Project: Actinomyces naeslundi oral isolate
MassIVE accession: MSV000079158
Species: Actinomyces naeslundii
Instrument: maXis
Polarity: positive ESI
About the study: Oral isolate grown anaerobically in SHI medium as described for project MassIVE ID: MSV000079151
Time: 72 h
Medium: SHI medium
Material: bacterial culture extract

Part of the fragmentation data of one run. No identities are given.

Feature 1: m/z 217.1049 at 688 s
# mass/charge|abundance
147.1151|1221
151.0614|1449
155.0822|1035
174.9823|1263
186.8956|1201
193.0010|1160
198.0125|952
202.1054|580
217.1045|10000

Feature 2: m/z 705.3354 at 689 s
# mass/charge|abundance
116.0504|739
118.0494|767
125.0012|739
165.0467|654
172.1149|2415
173.1333|724
174.1133|739
184.0719|1591
212.9618|710
239.9609|668
300.9420|781
362.0853|1847
363.0753|781
365.0900|810
365.1331|1221
366.1267|682
367.2366|10000
368.2430|4233
369.2361|1790
379.7972|682
399.0594|767
401.0342|682
453.1273|852
563.5404|1008
644.0061|1505
644.0476|1080
703.4101|696
703.5806|1122

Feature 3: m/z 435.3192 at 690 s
# mass/charge|abundance
201.1530|950
203.0033|1365
234.0265|1692
234.9225|1098
249.1165|1306
251.9452|1395
282.2799|1246
301.2080|1187
313.1998|861
329.2424|1246
349.9353|1543
367.2312|1454
370.8410|1661
377.2302|1127
386.9124|1365
392.2192|1276
396.3923|920
402.3181|861
403.7605|1603
405.2775|2167
410.2326|1454
415.2623|2107
415.3110|2018
417.3535|1750
418.3177|1425
433.1741|1543
433.2900|1098
435.3186|10000

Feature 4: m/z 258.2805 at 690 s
# mass/charge|abundance
95.0890|5734
156.9839|7206
158.9224|6914
172.1240|7940
186.9310|9412
188.1192|10000
189.8620|6764
196.9749|6914
198.8957|7648
198.9181|6176
217.0883|7502
221.0205|3382
229.1445|8528
230.9617|5296
236.9492|6176
240.2693|7940
244.9594|9266
248.0308|6472
254.9615|6176
256.2520|8236
256.2706|9120

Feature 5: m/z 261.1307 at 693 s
# mass/charge|abundance
91.0554|853
125.1415|958
128.9842|524
137.0047|659
160.9838|869
165.0084|898
172.1266|674
176.9380|808
186.9255|674
197.9706|839
198.9547|748
204.8848|659
214.0757|793
217.9660|823
222.1819|958
223.1917|853
244.9127|509
246.2319|599
258.0852|464
258.2739|404
259.2888|674
261.1292|10000

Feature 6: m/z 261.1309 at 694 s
# mass/charge|abundance
107.0896|895
151.0321|756
197.8530|725
203.1364|741
205.1925|710
214.9764|818
220.1368|756
222.2234|617
237.1178|1019
259.2471|725
261.1294|10000

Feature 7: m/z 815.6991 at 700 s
# mass/charge|abundance
98.9862|1324
125.0012|1245
184.0730|10000
185.0781|2056
260.0519|948
270.9798|1226
314.9950|969
396.8520|889
404.1643|830
416.2036|929
490.2881|850
525.3128|929
544.7753|909
614.1518|790
617.1492|811
644.0044|1008
647.1422|790
715.5331|870
722.9627|850
748.5113|790
767.0335|790
794.7447|929
812.6447|870
812.6862|948
813.2252|1008
813.4579|889
813.6822|2983
815.7029|1364

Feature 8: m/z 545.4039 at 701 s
# mass/charge|abundance
198.9659|799
203.1791|1073
228.9337|1005
270.9734|1849
293.1049|1165
325.2067|936
325.8674|845
329.9758|891
347.8870|1119
350.1476|1278
353.2715|1096
367.1023|1346
377.1259|1050
378.9058|822
379.9214|822
382.9492|867
391.1557|867
398.9482|1027
431.2088|1073
431.9902|867
454.3568|1027
471.1295|1849
504.2452|1324
504.9605|1644
508.2619|1301
516.7365|845
543.5220|1141
545.4005|10000

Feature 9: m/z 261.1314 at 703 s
# mass/charge|abundance
165.0186|839
170.0753|954
180.0061|1020
182.9956|609
203.1435|1036
216.9711|724
222.1819|707
235.8935|1003
238.9170|592
249.9685|691
259.0933|510
259.2074|1184
259.2834|839
261.1303|10000

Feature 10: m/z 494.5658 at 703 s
# mass/charge|abundance
117.9975|646
169.9922|721
173.0757|706
180.9981|1036
182.0599|931
184.0741|571
198.9771|646
202.9437|735
227.1815|586
242.2723|931
270.3124|931
298.9258|721
309.9679|571
326.3059|660
389.2962|796
406.8376|751
423.8759|646
444.9713|901
449.2721|660
455.9958|841
456.0977|781
477.3096|555
491.3156|601
491.3951|571
492.2954|751
492.4595|676
493.0199|586
494.5660|10000

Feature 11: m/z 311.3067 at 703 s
# mass/charge|abundance
104.0064|347
111.9567|464
126.0403|339
138.9403|273
154.0751|428
187.0317|243
224.1590|428
234.8066|361
234.9500|516
236.1381|354
259.1766|317
268.2994|10000
268.7112|339
269.0636|229
269.3019|1578
269.3346|214
270.3075|398
270.9865|258
271.3110|251
280.9941|347
290.1991|288
291.1695|443
296.9438|192
309.1327|324
309.2010|369
311.3078|1659

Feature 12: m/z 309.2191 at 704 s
# mass/charge|abundance
180.9740|540
197.1929|725
220.9170|641
224.9135|1028
235.8813|860
246.1163|674
255.0600|1063
266.2894|894
267.2906|708
268.2989|10000
269.3008|1450
270.2862|708
271.3240|421
275.9593|776
280.9140|961
280.9807|692
284.0179|674
288.8952|692
307.1188|573
307.2688|590
309.2181|6558
